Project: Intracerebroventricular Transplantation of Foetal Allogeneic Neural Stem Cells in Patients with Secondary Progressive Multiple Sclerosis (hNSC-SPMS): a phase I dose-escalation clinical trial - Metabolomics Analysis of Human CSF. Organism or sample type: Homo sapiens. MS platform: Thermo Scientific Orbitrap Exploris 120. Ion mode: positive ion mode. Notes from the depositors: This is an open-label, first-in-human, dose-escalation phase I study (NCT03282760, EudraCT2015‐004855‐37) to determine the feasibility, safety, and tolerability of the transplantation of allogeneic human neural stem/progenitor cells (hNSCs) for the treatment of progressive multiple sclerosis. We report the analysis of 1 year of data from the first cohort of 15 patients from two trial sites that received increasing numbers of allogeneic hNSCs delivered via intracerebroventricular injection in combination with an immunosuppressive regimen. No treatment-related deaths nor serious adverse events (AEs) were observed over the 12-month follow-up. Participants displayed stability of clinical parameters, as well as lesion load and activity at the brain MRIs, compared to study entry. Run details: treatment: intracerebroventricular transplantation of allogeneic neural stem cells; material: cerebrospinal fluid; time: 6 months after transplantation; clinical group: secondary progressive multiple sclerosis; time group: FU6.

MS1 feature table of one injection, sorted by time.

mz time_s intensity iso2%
283.1880 111 1.5e5 -
169.0848 111 1.2e5 -
99.0101 111 1.0e5 -
199.0965 111 6.7e4 -
385.2198 111 4.5e5 -
139.0754 111 4.2e5 -
363.2378 111 4.0e5 -
269.1723 111 2.7e5 -
255.1566 111 1.1e5 -
213.1418 111 6.1e5 -
90.0084 111 3.2e5 -
273.0969 111 1.3e5 -
112.5190 111 1.0e5 -
185.0808 111 9.7e4 -
119.0295 111 7.6e4 -
237.2213 111 7.1e4 -
141.0911 111 7.0e4 -
102.0341 111 3.5e5 -
94.0452 111 2.4e5 -
115.9643 111 2.1e5 -
859.7269 111 1.5e5 -
267.1202 111 1.1e5 -
767.0925 111 8.5e4 -
107.0199 111 7.2e4 -
197.1172 111 6.8e4 -
190.9793 112 4.5e5 -
88.5092 112 3.9e5 -
192.9763 112 2.6e5 -
345.2273 112 2.1e5 -
169.0859 112 9.6e4 -
187.0965 112 8.0e4 -
121.9580 112 7.2e4 -
118.0500 112 6.0e4 -
225.0605 112 4.9e4 -
100.0759 112 2.8e5 -
183.9882 112 9.0e4 -
764.4235 112 5.7e4 -
301.1159 112 4.8e5 -
257.1681 112 1.9e5 -
110.0602 112 1.2e5 -
766.8691 112 1.0e5 -
862.9775 112 9.6e4 -
763.9793 112 9.0e4 -
73.0648 112 7.2e4 -
859.6012 112 7.2e4 -
279.2319 112 6.0e4 -
93.5040 113 2.7e5 -
112.5279 113 2.5e5 -
103.5078 113 1.7e5 -
299.1491 113 1.2e5 -
862.6012 113 1.0e5 -
136.0619 113 8.6e4 -
114.9643 113 7.1e4 -
116.5243 113 6.0e4 -
157.0859 113 5.2e4 -
115.0391 113 5.0e4 -
149.1173 113 6.0e5 -
361.2222 113 3.3e5 -
209.1285 113 1.8e5 -
966.6097 113 8.7e4 -
178.9907 113 8.0e4 -
859.4756 113 7.1e4 -
108.5177 113 7.0e4 -
217.0343 113 5.5e4 -
223.1804 113 4.7e4 -
143.1067 113 4.4e4 -
118.5278 113 6.1e5 -
441.2461 113 3.0e5 -
102.5094 113 3.0e5 -
194.1151 113 2.3e5 -
197.1285 113 1.8e5 -
764.3136 113 1.2e5 -
862.7264 113 1.1e5 -
169.1223 113 9.7e4 -
209.1154 113 6.4e4 -
158.0812 113 6.0e4 -
115.0748 113 6.0e4 -
344.2150 113 5.8e4 -
184.4854 113 5.3e4 -
441.1886 113 4.6e4 -
99.0139 113 7.7e5 -
90.0085 113 4.0e5 -
98.0137 113 3.8e5 -
172.1332 113 1.2e5 -
281.1721 113 1.1e5 -
174.9534 113 1.0e5 -
108.0152 113 9.7e4 -
117.9597 113 9.0e4 -
95.5018 113 8.4e4 -
75.0998 113 5.6e4 -
127.0755 113 5.6e4 -
241.1798 113 5.4e4 -
239.2370 113 5.2e4 -
411.0940 113 4.9e4 -
173.0301 113 4.8e4 -
157.0132 113 4.5e4 -
215.1253 114 5.2e5 -
131.9743 114 4.4e5 -
112.5197 114 1.2e5 -
158.9861 114 1.1e5 -
119.5231 114 1.0e5 -
287.8888 114 6.9e4 -
147.0309 114 6.5e4 -
340.2847 114 6.5e4 -
217.1798 114 6.3e4 -
157.9885 114 6.0e4 -
95.0440 114 5.1e4 -
123.0555 114 4.3e4 -
284.2949 114 4.2e4 -
273.1672 114 3.7e5 -
113.0169 114 2.1e5 -
156.9906 114 1.9e5 -
485.1128 114 1.9e5 -
195.9934 114 1.7e5 -
115.0157 114 1.6e5 -
94.5024 114 1.4e5 -
269.1381 114 1.2e5 -
767.3150 114 1.1e5 -
690.3837 114 9.0e4 -
303.0584 114 8.4e4 -
311.1467 114 6.1e4 -
119.0897 114 5.1e4 -
113.0711 114 4.8e4 -
153.0910 114 4.7e4 -
180.1019 114 4.1e4 -
100.0395 114 4.0e4 -
68.9935 114 2.4e5 -
109.1014 114 1.4e5 -
104.5072 114 1.2e5 -
167.9985 114 9.8e4 -
112.9670 114 7.8e4 -
225.1122 114 6.4e4 -
235.2057 114 4.9e4 -
582.2076 114 4.6e4 -
133.9747 114 4.1e4 -
97.5145 114 7.1e5 -
111.5193 114 3.0e5 -
137.1325 114 2.4e5 -
265.1045 114 9.5e4 -
537.1498 114 8.4e4 -
282.2791 114 6.5e4 -
595.1559 114 5.9e4 -
246.2428 115 8.0e5 -
441.2461 115 3.3e5 -
175.0341 115 2.7e5 -
445.2775 115 1.2e5 -
155.9936 115 1.2e5 -
267.0427 115 1.1e5 -
486.1128 115 6.5e4 -
427.2207 115 6.4e4 -
199.0965 115 5.7e4 -
429.0889 115 5.5e4 -
235.0941 115 5.5e4 -
171.1013 115 5.3e4 -
181.1223 115 4.6e4 -
360.3190 115 4.3e4 -
185.1173 115 4.1e4 -
193.1223 115 4.0e4 -
105.5201 115 1.0e5 -
171.9847 115 9.9e4 -
285.2041 115 7.0e4 -
213.1486 115 6.6e4 -
208.1321 115 5.4e4 -
137.9875 115 5.4e4 -
213.1122 115 4.9e4 -
629.1955 115 2.6e5 -
314.2326 115 2.3e5 -
327.2166 115 1.4e5 -
116.0152 115 1.1e5 -
172.0055 115 7.7e4 -
291.1204 115 6.0e4 -
309.2061 115 4.8e4 -
307.1152 115 4.8e4 -
181.0859 115 4.8e4 -
353.1573 115 4.7e4 -
138.0550 115 4.6e4 -
159.1128 115 4.2e4 -
109.5218 116 4.0e5 -
111.5221 116 2.9e5 -
171.0139 116 2.8e5 -
367.2091 116 2.3e5 -
585.2712 116 2.0e5 -
630.1922 116 1.8e5 -
291.1956 116 9.8e4 -
166.0862 116 8.8e4 -
145.1223 116 6.4e4 -
165.0910 116 5.7e4 -
113.5175 116 5.2e4 -
265.1408 116 4.9e4 -
367.1732 116 4.6e4 -
153.0546 116 2.9e5 -
519.1391 116 2.8e5 -
267.1566 116 2.6e5 -
127.1119 116 1.3e5 -
225.0429 116 1.2e5 -
287.0174 116 1.2e5 -
227.1642 116 7.9e4 -
277.1047 116 6.2e4 -
98.0162 116 4.8e4 -
611.1686 116 4.6e4 -
656.2267 116 4.3e4 -
232.9855 116 5.5e5 -
345.2272 116 3.8e5 -
131.5336 116 2.8e5 -
239.1616 116 1.5e5 -
324.9941 116 1.5e5 -
132.5313 116 1.3e5 -
185.9834 116 8.9e4 -
200.9957 116 6.1e4 -
797.1624 116 5.7e4 -
119.5280 116 5.5e4 -
187.1328 116 5.4e4 -
234.1319 116 5.4e4 -
140.9958 116 4.2e4 -
159.9692 116 7.5e5 -
150.0445 116 6.4e5 -
140.1071 116 5.2e5 -
169.0347 116 5.1e5 -
302.0200 116 4.3e5 -
633.1506 116 4.0e5 -
223.9884 116 3.7e5 -
191.0710 116 3.6e5 -
172.9563 116 3.4e5 -
151.0242 116 3.3e5 -
192.0506 116 3.1e5 -
180.9898 116 2.8e5 -
207.0867 116 2.4e5 -
199.1693 116 2.3e5 -
186.9810 116 1.7e5 -
139.9880 116 1.7e5 -
181.9882 116 1.7e5 -
201.9909 116 1.5e5 -
283.0304 116 1.5e5 -
174.0400 116 1.4e5 -
635.1476 116 1.4e5 -
139.9633 116 1.2e5 -
138.9954 116 1.1e5 -
341.0335 116 8.9e4 -
200.0005 116 8.1e4 -
140.9618 116 6.3e4 -
742.1965 116 5.6e4 -
239.1279 116 4.9e4 -
166.1121 117 3.4e5 -
89.0084 117 1.9e5 -
279.1203 117 1.9e5 -
331.2170 117 1.3e5 -
269.1386 117 1.1e5 -
285.2425 117 7.1e4 -
708.1700 117 6.6e4 -
327.2530 117 6.2e4 -
299.0618 117 5.9e4 -
184.4854 117 5.3e4 -
207.5023 117 5.3e4 -
709.1678 117 5.0e4 -
196.0168 117 4.8e4 -
354.9321 117 4.7e4 -
316.2483 117 3.1e5 -
331.2093 117 2.2e5 -
119.0138 117 2.1e5 -
152.9949 117 1.5e5 -
235.1330 117 1.0e5 -
201.1121 117 7.9e4 -
259.1541 117 7.3e4 -
274.1650 117 6.6e4 -
281.1359 117 6.0e4 -
369.3517 117 5.4e4 -
157.1223 117 5.4e4 -
90.0551 117 4.7e4 -
175.9804 117 4.5e4 -
371.2404 117 1.7e5 -
702.2141 117 1.3e5 -
313.2375 117 1.2e5 -
112.5198 117 1.1e5 -
207.0990 117 8.8e4 -
668.1776 117 7.1e4 -
631.1928 117 6.6e4 -
243.1955 117 5.5e4 -
224.9885 117 4.5e4 -
309.1674 117 4.5e4 -
130.0864 117 4.0e4 -
628.1952 117 4.9e5 -
123.9645 117 3.6e5 -
554.1762 117 3.2e5 29
107.0705 117 1.8e5 -
345.2272 117 1.8e5 -
520.1391 117 1.4e5 -
251.1252 117 9.5e4 -
158.0964 117 8.2e4 -
192.1747 117 7.8e4 -
89.0598 117 6.9e4 -
293.1360 117 6.4e4 -
126.9721 117 6.3e4 -
351.1416 117 4.3e4 -
121.9663 118 6.1e5 -
177.1274 118 5.7e5 -
145.9855 118 5.5e5 -
367.2092 118 4.2e5 -
147.9837 118 3.1e5 -
230.1751 118 1.3e5 -
494.8120 118 7.9e4 -
153.9934 118 6.6e4 -
197.1171 118 6.6e4 -
237.1097 118 6.5e4 -
171.1014 118 6.1e4 -
101.0963 118 5.2e4 -
229.1410 118 7.9e5 -
110.5205 118 3.4e5 -
327.2166 118 2.5e5 -
207.1591 118 2.3e5 -
105.9537 118 1.5e5 -
267.1201 118 9.6e4 -
521.1357 118 8.8e4 -
303.0584 118 8.1e4 -
227.1279 118 5.7e4 -
243.1592 118 4.7e4 -
75.0998 118 4.1e4 -
99.5124 118 6.4e5 -
251.1617 118 3.1e5 -
145.9792 118 1.0e5 -
109.5243 118 8.8e4 -
223.1306 118 7.9e4 -
291.1203 118 4.4e4 -
115.0731 119 7.9e5 -
130.5334 119 3.3e5 -
73.0468 119 3.1e5 -
91.0575 119 2.4e5 -
110.5188 119 2.1e5 -
131.0887 119 1.3e5 -
335.1465 119 6.1e4 -
381.1886 119 5.6e4 -
233.0784 119 3.6e5 -
179.0637 119 1.7e5 -
441.8100 119 1.2e5 -
153.1274 119 7.1e4 -
279.1568 119 5.6e4 -
104.0708 119 5.1e4 -
111.0806 119 4.1e4 -
183.0781 119 4.5e5 -
130.5217 119 1.7e5 -
139.0754 119 1.5e5 -
205.0171 119 1.1e5 -
268.0630 119 6.8e4 -
249.1096 119 6.3e4 -
487.1101 119 4.5e4 -
225.1484 119 4.2e4 -
230.2479 119 2.8e5 -
129.1275 119 7.6e4 -
213.1849 119 6.2e4 -
241.1435 119 5.1e4 -
251.2006 119 5.0e4 -
379.1728 119 4.5e4 -
165.9910 119 4.4e4 -
303.1204 119 4.3e4 -
285.2061 119 4.2e4 -
350.2227 120 2.9e5 -
407.7558 120 2.3e5 -
376.2020 120 2.0e5 -
295.1514 120 1.1e5 -
307.1515 120 9.2e4 -
309.2036 120 7.8e4 -
99.0806 120 7.4e4 -
305.1359 120 6.9e4 -
351.1779 120 4.5e4 -
256.2353 120 4.0e4 -
161.0961 120 3.3e5 -
222.1464 120 1.7e5 -
207.0175 120 1.0e5 -
325.1623 120 9.6e4 -
200.1645 120 9.3e4 -
323.1465 120 7.8e4 -
179.1066 120 6.4e4 -
337.1623 120 6.1e4 -
319.1517 120 5.1e4 -
119.0295 120 4.4e4 -
103.9555 120 2.7e5 -
272.2584 120 1.9e5 -
369.2636 120 1.8e5 -
229.2162 120 1.5e5 -
250.6189 120 1.4e5 -
152.0165 120 5.3e4 -
241.1798 120 4.3e4 -
266.1727 120 7.8e5 -
361.0796 120 4.5e5 -
538.1449 120 4.0e5 -
151.1230 120 3.9e5 -
230.1056 120 1.5e5 -
544.3461 120 1.5e5 -
229.1430 120 9.1e4 -
704.2120 120 6.0e4 -
430.8406 120 4.6e4 -
541.1426 120 4.5e4 -
407.2040 120 4.1e4 -
385.1835 120 4.0e4 -
171.1492 121 2.3e5 -
422.3114 121 2.2e5 -
521.1184 121 2.2e5 -
383.2042 121 9.1e4 -
251.1252 121 7.9e4 -
443.2407 121 6.9e4 -
221.1147 121 5.6e4 -
